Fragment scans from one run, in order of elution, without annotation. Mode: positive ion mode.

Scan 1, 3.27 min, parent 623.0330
|m/e|Intensity|
|-----|-----|
|331.9523|164|
|393.9718|267|
|413.9785|178|
|415.9734|170|
|455.9861|214|
|475.9930|269|
|477.9891|403|
|540.0074|997|
|558.0161|355|
|623.0308|999|

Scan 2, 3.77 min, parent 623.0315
|m/e|Intensity|
|-----|-----|
|393.9691|218|
|413.9736|144|
|415.9706|147|
|455.9894|213|
|475.9919|229|
|477.9894|372|
|540.0058|999|
|541.0135|139|
|558.0165|331|
|623.0328|852|

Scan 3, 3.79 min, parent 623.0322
|m/e|Intensity|
|-----|-----|
|331.9531|144|
|393.9690|232|
|413.9747|158|
|415.9711|168|
|455.9839|195|
|475.9938|273|
|477.9898|425|
|540.0060|999|
|558.0186|351|
|623.0315|905|

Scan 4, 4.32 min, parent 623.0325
|m/e|Intensity|
|-----|-----|
|393.9693|226|
|413.9761|157|
|415.9700|139|
|455.9855|224|
|475.9909|204|
|477.9892|355|
|540.0054|999|
|541.0084|114|
|558.0164|363|
|623.0317|823|

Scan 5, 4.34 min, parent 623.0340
|m/e|Intensity|
|-----|-----|
|331.9515|129|
|393.9689|229|
|413.9761|165|
|415.9685|139|
|455.9876|182|
|475.9950|242|
|477.9881|342|
|540.0060|995|
|558.0167|392|
|623.0321|999|

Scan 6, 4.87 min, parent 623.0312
|m/e|Intensity|
|-----|-----|
|331.9503|126|
|393.9691|243|
|413.9792|123|
|415.9700|152|
|455.9875|199|
|475.9935|263|
|477.9886|364|
|540.0072|999|
|558.0168|295|
|623.0311|947|

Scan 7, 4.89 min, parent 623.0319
|m/e|Intensity|
|-----|-----|
|393.9693|263|
|413.9801|118|
|415.9671|120|
|455.9895|168|
|475.9967|230|
|477.9891|377|
|540.0071|999|
|541.0022|113|
|558.0132|285|
|623.0338|862|

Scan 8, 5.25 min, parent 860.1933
|m/e|Intensity|
|-----|-----|
|181.0406|56|
|199.0412|56|
|236.9707|54|
|239.1590|999|
|240.1628|98|
|241.0662|185|
|404.1789|58|
|643.9271|125|
|644.0174|422|
|645.0182|97|

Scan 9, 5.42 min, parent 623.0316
|m/e|Intensity|
|-----|-----|
|393.9684|252|
|413.9756|130|
|415.9696|134|
|455.9883|215|
|475.9949|282|
|477.9877|388|
|540.0045|999|
|541.0099|128|
|558.0172|359|
|623.0303|933|

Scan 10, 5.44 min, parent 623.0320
|m/e|Intensity|
|-----|-----|
|393.9703|257|
|413.9730|160|
|415.9687|178|
|455.9861|203|
|475.9919|239|
|477.9863|439|
|540.0062|999|
|541.0087|115|
|558.0139|342|
|623.0289|946|

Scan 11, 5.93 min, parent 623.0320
|m/e|Intensity|
|-----|-----|
|393.9672|275|
|413.9749|156|
|415.9725|170|
|455.9849|257|
|475.9889|258|
|477.9898|391|
|540.0044|999|
|541.0121|140|
|558.0172|306|
|623.0309|811|

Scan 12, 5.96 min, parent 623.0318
|m/e|Intensity|
|-----|-----|
|331.9568|123|
|393.9669|201|
|413.9746|124|
|415.9724|161|
|455.9875|193|
|475.9925|225|
|477.9896|318|
|540.0056|999|
|558.0196|303|
|623.0308|770|

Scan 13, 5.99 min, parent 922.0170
|m/e|Intensity|
|-----|-----|
|158.9661|30|
|184.0707|31|
|356.8688|30|
|486.7897|31|
|643.9934|30|
|795.7404|31|
|922.0170|999|

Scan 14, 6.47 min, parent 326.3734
|m/e|Intensity|
|-----|-----|
|112.1178|40|
|149.0153|39|
|150.0973|45|
|153.0731|48|
|184.1709|37|
|186.2193|290|
|187.2174|50|
|233.0379|36|
|254.0923|35|
|326.3759|999|

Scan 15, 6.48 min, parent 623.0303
|m/e|Intensity|
|-----|-----|
|331.9540|163|
|393.9694|213|
|413.9751|157|
|415.9670|180|
|455.9854|248|
|475.9967|249|
|477.9882|405|
|540.0066|999|
|558.0162|286|
|623.0335|760|

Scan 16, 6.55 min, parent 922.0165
|m/e|Intensity|
|-----|-----|
|204.0747|35|
|297.2220|55|
|301.1390|579|
|302.1383|139|
|303.1434|35|
|337.2685|82|
|338.2801|38|
|644.0347|85|
|688.2673|36|
|922.0128|999|

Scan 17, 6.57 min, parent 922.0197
|m/e|Intensity|
|-----|-----|
|135.0029|110|
|264.2480|51|
|301.1427|384|
|302.1233|51|
|302.1532|54|
|466.2733|44|
|542.4497|59|
|725.5585|48|
|790.0010|60|
|922.0158|999|

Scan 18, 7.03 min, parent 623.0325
|m/e|Intensity|
|-----|-----|
|331.9535|151|
|393.9680|287|
|413.9760|139|
|415.9707|159|
|455.9884|167|
|475.9917|247|
|477.9881|396|
|540.0048|999|
|558.0193|300|
|623.0319|878|

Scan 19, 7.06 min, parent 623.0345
|m/e|Intensity|
|-----|-----|
|351.9608|98|
|393.9719|262|
|413.9771|117|
|415.9708|165|
|455.9867|261|
|475.9962|261|
|477.9868|351|
|540.0080|999|
|558.0196|308|
|623.0330|763|

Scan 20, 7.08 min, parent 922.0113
|m/e|Intensity|
|-----|-----|
|140.0612|51|
|184.0707|66|
|301.1084|59|
|301.1431|211|
|302.1567|62|
|335.2651|52|
|531.2625|60|
|532.2242|50|
|582.2584|51|
|922.0091|999|

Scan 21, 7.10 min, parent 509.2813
|m/e|Intensity|
|-----|-----|
|184.0761|41|
|185.0794|33|
|211.1263|36|
|244.9802|34|
|277.0027|31|
|368.2504|31|
|453.2145|155|
|509.2754|999|

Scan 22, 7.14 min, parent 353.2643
|m/e|Intensity|
|-----|-----|
|125.0023|130|
|143.0085|60|
|167.0228|96|
|184.0736|999|
|223.0440|59|
|264.2668|222|
|265.2611|62|
|331.2138|148|
|332.2175|98|
|335.1999|59|

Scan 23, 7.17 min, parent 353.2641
|m/e|Intensity|
|-----|-----|
|104.1105|61|
|124.9992|188|
|184.0701|999|
|185.0595|134|
|185.0828|99|
|264.2229|94|
|264.2674|514|
|265.2676|168|
|331.2136|167|
|353.2658|286|

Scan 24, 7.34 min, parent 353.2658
|m/e|Intensity|
|-----|-----|
|125.0009|175|
|126.0026|55|
|133.0729|38|
|184.0209|54|
|184.0728|999|
|185.0819|61|
|194.1847|49|
|264.2126|69|
|264.2651|324|
|265.2653|140|

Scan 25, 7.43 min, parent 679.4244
|m/e|Intensity|
|-----|-----|
|135.0080|32|
|146.9865|23|
|184.0700|77|
|204.0766|25|
|282.2808|24|
|287.0001|22|
|401.2213|22|
|542.4979|23|
|679.4205|999|

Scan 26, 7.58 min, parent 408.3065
|m/e|Intensity|
|-----|-----|
|150.0890|91|
|164.1030|103|
|178.1237|126|
|184.0734|999|
|206.1486|158|
|250.1747|338|
|251.1809|86|
|264.2682|269|
|265.2721|84|
|266.1682|133|

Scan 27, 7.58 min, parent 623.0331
|m/e|Intensity|
|-----|-----|
|331.9525|124|
|393.9719|193|
|413.9767|119|
|455.9827|226|
|475.9814|169|
|477.9894|354|
|540.0065|999|
|541.0040|146|
|558.0132|307|
|623.0298|875|

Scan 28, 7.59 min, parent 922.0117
|m/e|Intensity|
|-----|-----|
|104.1024|54|
|184.0770|83|
|200.9443|45|
|301.1360|75|
|301.2127|59|
|335.8456|48|
|644.0027|58|
|727.3965|45|
|727.5300|48|
|922.0170|999|

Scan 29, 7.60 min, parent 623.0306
|m/e|Intensity|
|-----|-----|
|289.9419|164|
|331.9551|195|
|393.9685|269|
|413.9716|232|
|455.9875|251|
|475.9902|258|
|477.9864|383|
|540.0066|999|
|558.0143|493|
|623.0340|752|

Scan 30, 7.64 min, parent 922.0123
|m/e|Intensity|
|-----|-----|
|135.0044|117|
|158.9639|76|
|184.0623|83|
|200.9522|59|
|226.9500|74|
|301.1402|70|
|452.8186|63|
|725.5618|68|
|739.5755|65|
|922.0084|999|

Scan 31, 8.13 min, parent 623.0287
|m/e|Intensity|
|-----|-----|
|289.9471|131|
|331.9535|125|
|393.9716|221|
|415.9701|170|
|455.9889|253|
|475.9960|220|
|477.9888|278|
|540.0032|999|
|558.0082|341|
|623.0262|996|

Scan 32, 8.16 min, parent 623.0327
|m/e|Intensity|
|-----|-----|
|351.9642|233|
|393.9656|356|
|413.9729|239|
|455.9893|367|
|475.9941|372|
|477.9890|508|
|540.0033|962|
|541.0074|256|
|558.0096|284|
|623.0292|999|

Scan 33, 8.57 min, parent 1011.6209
|m/e|Intensity|
|-----|-----|
|200.9530|230|
|226.9595|146|
|232.9107|111|
|336.9203|137|
|605.8217|80|
|694.4992|100|
|809.4751|83|
|810.6657|70|
|835.6568|103|
|1011.6238|999|

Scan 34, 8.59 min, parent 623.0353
|m/e|Intensity|
|-----|-----|
|226.9489|197|
|393.9725|220|
|413.9717|211|
|415.9710|307|
|455.9879|181|
|475.9973|357|
|477.9870|603|
|540.0103|999|
|541.0034|214|
|558.0186|467|

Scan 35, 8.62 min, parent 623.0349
|m/e|Intensity|
|-----|-----|
|216.9212|180|
|226.9526|134|
|393.9724|296|
|415.9772|126|
|455.9790|185|
|475.9927|256|
|477.9849|342|
|540.0048|864|
|558.0145|489|
|623.0378|999|

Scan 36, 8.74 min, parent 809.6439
|m/e|Intensity|
|-----|-----|
|124.9983|43|
|146.9817|63|
|184.0729|999|
|200.9516|67|
|216.9214|104|
|526.2650|65|
|626.5898|133|
|750.5606|71|
|751.5851|42|
|809.6391|47|

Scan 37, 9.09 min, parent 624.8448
|m/e|Intensity|
|-----|-----|
|158.9665|74|
|216.9229|70|
|226.9509|129|
|331.9479|62|
|455.9826|54|
|477.9933|74|
|540.0039|217|
|621.9074|73|
|622.0281|999|
|623.0284|208|

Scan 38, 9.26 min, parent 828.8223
|m/e|Intensity|
|-----|-----|
|184.0723|91|
|216.9231|332|
|218.9167|140|
|225.0420|109|
|226.9056|90|
|226.9494|999|
|294.9280|102|
|352.8970|90|
|362.9259|224|
|420.8872|95|

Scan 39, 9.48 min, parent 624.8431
|m/e|Intensity|
|-----|-----|
|158.9646|204|
|216.9180|232|
|218.9170|106|
|226.9497|464|
|475.9875|68|
|540.0092|188|
|541.0222|102|
|558.0077|66|
|622.0311|999|
|623.0328|150|

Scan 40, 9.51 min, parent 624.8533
|m/e|Intensity|
|-----|-----|
|158.9621|189|
|216.9237|226|
|218.9193|64|
|226.9137|69|
|226.9519|470|
|393.9732|63|
|455.9876|85|
|540.0148|189|
|622.0297|999|
|623.0319|218|

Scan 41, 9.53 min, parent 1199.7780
|m/e|Intensity|
|-----|-----|
|563.2185|20|
|921.5646|11|
|1197.7744|65|
|1199.7802|999|

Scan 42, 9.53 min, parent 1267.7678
|m/e|Intensity|
|-----|-----|
|1199.5070|54|
|1199.5546|58|
|1199.7827|999|
|1200.4952|52|
|1200.7280|522|
|1200.7849|977|
|1201.6461|112|
|1201.7415|252|
|1201.8157|357|
|1202.7771|188|

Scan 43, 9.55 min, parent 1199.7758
|m/e|Intensity|
|-----|-----|
|620.3062|19|
|677.3553|19|
|733.4234|15|
|1197.7559|23|
|1199.7747|999|

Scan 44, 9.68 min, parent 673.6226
|m/e|Intensity|
|-----|-----|
|158.9675|160|
|200.9512|751|
|206.8950|409|
|216.9207|999|
|218.9199|290|
|226.9391|533|
|270.9763|237|
|336.9271|193|
|342.8669|170|
|402.8086|160|

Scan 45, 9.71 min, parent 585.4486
|m/e|Intensity|
|-----|-----|
|135.0078|149|
|158.9629|73|
|200.9552|135|
|216.9159|104|
|226.9551|107|
|244.9751|80|
|529.3804|91|
|530.3978|73|
|583.4624|85|
|585.4441|999|

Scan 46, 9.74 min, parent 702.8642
|m/e|Intensity|
|-----|-----|
|135.0045|97|
|158.9632|401|
|165.0110|51|
|200.9541|52|
|206.8950|54|
|216.9195|121|
|226.8931|51|
|226.9499|999|
|362.9145|92|
|363.8828|46|

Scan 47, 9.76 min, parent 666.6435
|m/e|Intensity|
|-----|-----|
|134.9980|135|
|158.9650|177|
|190.9230|105|
|200.9480|358|
|216.9240|108|
|226.9508|279|
|270.9692|128|
|311.2936|999|
|312.2942|222|
|666.6479|106|

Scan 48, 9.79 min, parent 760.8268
|m/e|Intensity|
|-----|-----|
|158.9619|110|
|200.9492|55|
|216.9231|502|
|218.9157|141|
|226.8985|54|
|226.9501|999|
|294.9319|56|
|352.8969|129|
|362.9362|52|
|420.8913|58|

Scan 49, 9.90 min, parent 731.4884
|m/e|Intensity|
|-----|-----|
|685.4318|39|
|686.4391|679|
|687.2299|31|
|687.4408|999|
|688.4421|307|
|689.4442|55|

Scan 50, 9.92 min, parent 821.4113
|m/e|Intensity|
|-----|-----|
|157.0820|69|
|216.9227|93|
|218.9232|48|
|226.9521|152|
|270.9809|43|
|685.2929|59|
|685.4352|999|
|686.4416|468|
|687.4384|78|
|688.4277|30|

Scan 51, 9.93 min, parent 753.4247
|m/e|Intensity|
|-----|-----|
|200.9546|64|
|216.9221|238|
|218.9164|146|
|226.9531|229|
|352.9004|93|
|685.2667|68|
|685.3115|99|
|685.4344|999|
|686.4351|627|
|687.4531|95|

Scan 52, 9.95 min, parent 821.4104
|m/e|Intensity|
|-----|-----|
|135.0039|117|
|157.0827|104|
|158.9681|170|
|200.9529|103|
|216.9223|585|
|218.9217|92|
|226.9490|428|
|352.8810|84|
|685.4323|999|
|686.4317|369|

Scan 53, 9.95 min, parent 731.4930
|m/e|Intensity|
|-----|-----|
|135.0048|77|
|158.9604|127|
|200.9469|70|
|216.9123|114|
|226.9510|187|
|686.4340|587|
|687.3102|118|
|687.4370|999|
|688.4486|330|
|689.4366|82|

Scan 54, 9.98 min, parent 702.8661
|m/e|Intensity|
|-----|-----|
|158.9644|343|
|200.9546|51|
|216.9197|106|
|226.9509|999|
|294.9311|81|
|298.0163|33|
|362.9093|84|
|364.9267|33|
|430.9124|32|

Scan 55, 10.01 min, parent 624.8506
|m/e|Intensity|
|-----|-----|
|158.9659|510|
|216.9212|999|
|218.9192|255|
|226.9108|110|
|226.9511|866|
|228.9579|122|
|352.9607|123|
|539.9984|167|
|622.0323|977|
|623.0176|176|

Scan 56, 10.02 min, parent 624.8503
|m/e|Intensity|
|-----|-----|
|158.9628|229|
|216.9218|346|
|218.9170|210|
|226.9510|772|
|351.9637|72|
|540.0019|196|
|558.0191|138|
|621.8851|72|
|622.0309|999|
|623.0350|170|

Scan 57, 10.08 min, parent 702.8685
|m/e|Intensity|
|-----|-----|
|135.0041|68|
|158.9647|351|
|176.0732|44|
|216.9230|97|
|226.9504|999|
|241.0635|38|
|270.9687|46|
|294.9396|59|
|362.9152|109|
|430.9199|43|

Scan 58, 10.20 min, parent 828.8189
|m/e|Intensity|
|-----|-----|
|135.0078|128|
|158.9650|191|
|216.9242|543|
|218.9231|158|
|226.9523|999|
|284.9144|155|
|352.8984|587|
|354.8983|131|
|362.9233|119|
|420.8867|200|

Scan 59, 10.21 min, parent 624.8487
|m/e|Intensity|
|-----|-----|
|158.9611|405|
|216.9224|656|
|218.9194|116|
|226.9515|999|
|294.9388|148|
|477.9797|139|
|539.9825|131|
|540.0089|165|
|622.0313|966|
|623.0220|303|

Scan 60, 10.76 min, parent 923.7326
|m/e|Intensity|
|-----|-----|
|226.9503|437|
|243.9355|96|
|270.9667|83|
|551.5007|85|
|577.4901|98|
|599.4753|141|
|855.7445|999|
|856.7188|431|
|856.7638|372|
|857.7442|158|

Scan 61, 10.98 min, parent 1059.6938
|m/e|Intensity|
|-----|-----|
|158.9631|544|
|226.9514|999|
|227.9536|109|
|228.9522|68|
|270.9811|105|
|352.8943|61|
|379.9099|82|
|430.9093|92|
|447.9027|68|
|498.8980|57|

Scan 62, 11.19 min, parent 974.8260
|m/e|Intensity|
|-----|-----|
|158.9518|66|
|158.9742|79|
|216.9201|64|
|226.9528|999|
|270.9768|97|
|294.9285|129|
|362.9222|480|
|363.9160|67|
|430.9139|339|
|498.9034|207|

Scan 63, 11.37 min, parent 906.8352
|m/e|Intensity|
|-----|-----|
|158.9610|117|
|226.9492|999|
|227.9521|74|
|294.9390|139|
|298.0165|45|
|362.9258|347|
|430.9101|335|
|431.9219|36|
|498.9031|74|
|566.8531|44|

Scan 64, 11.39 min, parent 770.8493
|m/e|Intensity|
|-----|-----|
|158.9642|216|
|226.9497|999|
|227.9521|35|
|294.9324|113|
|362.9186|97|
|430.9134|65|

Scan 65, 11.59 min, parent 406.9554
|m/e|Intensity|
|-----|-----|
|133.9889|87|
|134.0188|161|
|135.0023|999|
|204.0614|83|
|204.9875|55|
|405.1801|162|

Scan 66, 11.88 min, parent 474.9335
|m/e|Intensity|
|-----|-----|
|134.9711|86|
|135.0024|999|
|200.9358|82|
|202.9853|73|
|204.0616|157|
|219.1898|65|
|268.9590|64|
|270.9817|68|
|271.1242|72|
|473.3294|108|

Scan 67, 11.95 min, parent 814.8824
|m/e|Intensity|
|-----|-----|
|135.0026|258|
|158.9638|155|
|200.9560|122|
|226.9168|80|
|226.9499|493|
|227.9611|73|
|269.9954|83|
|270.9739|999|
|336.9188|91|
|362.9309|78|

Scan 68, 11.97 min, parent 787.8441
|m/e|Intensity|
|-----|-----|
|135.0043|154|
|158.9672|318|
|176.0676|130|
|226.9531|999|
|243.9418|130|
|270.9837|171|
|294.9378|115|
|312.0493|161|
|362.9280|150|
|379.9305|112|

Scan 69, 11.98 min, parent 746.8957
|m/e|Intensity|
|-----|-----|
|134.9995|514|
|158.9610|124|
|176.0625|95|
|200.9549|452|
|202.9997|87|
|226.9530|504|
|270.9179|100|
|270.9792|999|
|336.9290|179|
|406.9592|128|

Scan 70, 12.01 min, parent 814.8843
|m/e|Intensity|
|-----|-----|
|135.0038|210|
|158.9691|89|
|200.9484|233|
|226.9498|537|
|269.9948|113|
|270.9782|999|
|388.9430|91|
|406.9306|164|
|430.9019|109|
|474.9412|123|

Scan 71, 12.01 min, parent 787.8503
|m/e|Intensity|
|-----|-----|
|158.9648|226|
|174.9975|71|
|176.0697|75|
|226.9531|999|
|243.9306|176|
|270.9801|128|
|311.9261|88|
|311.9997|137|
|315.0048|107|
|362.9250|77|

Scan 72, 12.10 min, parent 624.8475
|m/e|Intensity|
|-----|-----|
|158.9646|336|
|200.9542|153|
|216.9193|622|
|218.9262|182|
|226.9516|790|
|477.9816|103|
|540.0087|185|
|558.0120|98|
|622.0294|999|
|623.0320|286|

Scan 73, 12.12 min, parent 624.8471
|m/e|Intensity|
|-----|-----|
|158.9600|392|
|200.9382|100|
|216.8687|104|
|216.9196|468|
|218.9195|174|
|226.9499|659|
|539.9997|123|
|558.0125|139|
|622.0260|999|
|623.0432|171|

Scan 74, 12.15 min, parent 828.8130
|m/e|Intensity|
|-----|-----|
|158.9622|254|
|200.9489|240|
|216.9221|518|
|226.9484|999|
|336.9181|118|
|352.8929|216|
|362.9201|255|
|420.8828|140|
|542.2561|148|
|826.5253|133|

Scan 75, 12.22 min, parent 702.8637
|m/e|Intensity|
|-----|-----|
|158.9646|224|
|226.9491|999|
|227.9565|31|
|294.9360|32|
|362.9226|108|
|430.9158|47|

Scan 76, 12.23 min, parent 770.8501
|m/e|Intensity|
|-----|-----|
|158.9633|74|
|226.9501|999|
|294.9363|91|
|362.9234|418|
|430.9110|311|
|498.9003|64|
|634.8840|31|

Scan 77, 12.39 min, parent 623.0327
|m/e|Intensity|
|-----|-----|
|331.9573|139|
|393.9658|241|
|413.9735|172|
|415.9703|193|
|455.9897|196|
|475.9957|238|
|477.9902|458|
|540.0036|857|
|558.0194|318|
|623.0286|999|

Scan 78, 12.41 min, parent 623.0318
|m/e|Intensity|
|-----|-----|
|393.9676|160|
|413.9752|134|
|415.9730|107|
|455.9897|222|
|475.9899|238|
|477.9879|313|
|540.0027|999|
|540.9960|99|
|558.0225|325|
|623.0320|749|

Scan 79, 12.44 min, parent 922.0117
|m/e|Intensity|
|-----|-----|
|104.1130|62|
|226.9507|171|
|288.9074|59|
|296.2590|55|
|301.1437|92|
|302.1382|65|
|337.2614|75|
|595.6653|74|
|711.9163|59|
|922.0187|999|

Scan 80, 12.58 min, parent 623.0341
|m/e|Intensity|
|-----|-----|
|331.9544|168|
|393.9694|259|
|413.9790|188|
|455.9873|210|
|475.9940|266|
|477.9893|416|
|540.0063|961|
|541.0120|129|
|558.0179|346|
|623.0349|999|

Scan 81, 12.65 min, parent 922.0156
|m/e|Intensity|
|-----|-----|
|159.0675|22|
|301.0952|24|
|301.1373|111|
|302.1201|21|
|464.7719|23|
|513.2003|19|
|622.0295|34|
|633.8282|20|
|789.9802|37|
|922.0156|999|

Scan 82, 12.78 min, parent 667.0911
|m/e|Intensity|
|-----|-----|
|477.9861|62|
|539.9431|40|
|540.0136|106|
|622.0359|999|
|623.0358|178|

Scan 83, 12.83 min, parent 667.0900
|m/e|Intensity|
|-----|-----|
|393.9626|32|
|455.9852|57|
|477.9700|51|
|540.0111|119|
|541.0056|33|
|621.4161|32|
|622.0320|999|
|623.0278|205|

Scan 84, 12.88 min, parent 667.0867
|m/e|Intensity|
|-----|-----|
|477.9860|33|
|540.0109|113|
|622.0273|999|
|623.0344|130|

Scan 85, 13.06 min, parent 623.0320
|m/e|Intensity|
|-----|-----|
|331.9532|142|
|393.9709|232|
|413.9782|155|
|415.9745|142|
|455.9856|188|
|475.9942|215|
|477.9896|374|
|540.0065|999|
|558.0179|316|
|623.0327|878|

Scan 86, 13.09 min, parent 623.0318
|m/e|Intensity|
|-----|-----|
|393.9691|233|
|413.9738|140|
|415.9689|185|
|455.9867|237|
|475.9959|263|
|477.9895|407|
|540.0058|999|
|541.0098|128|
|558.0165|349|
|623.0316|956|

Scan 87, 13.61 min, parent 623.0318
|m/e|Intensity|
|-----|-----|
|331.9540|125|
|393.9705|256|
|413.9760|160|
|415.9723|147|
|455.9868|196|
|475.9933|230|
|477.9901|429|
|540.0061|999|
|558.0182|327|
|623.0316|834|

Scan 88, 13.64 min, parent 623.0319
|m/e|Intensity|
|-----|-----|
|331.9529|109|
|393.9695|235|
|413.9720|159|
|415.9719|151|
|455.9866|188|
|475.9944|234|
|477.9885|404|
|540.0057|999|
|558.0151|333|
|623.0331|873|

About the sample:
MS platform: maXis
Run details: run type: blank; method: positive mode LC-MS/MS, maXis
Project: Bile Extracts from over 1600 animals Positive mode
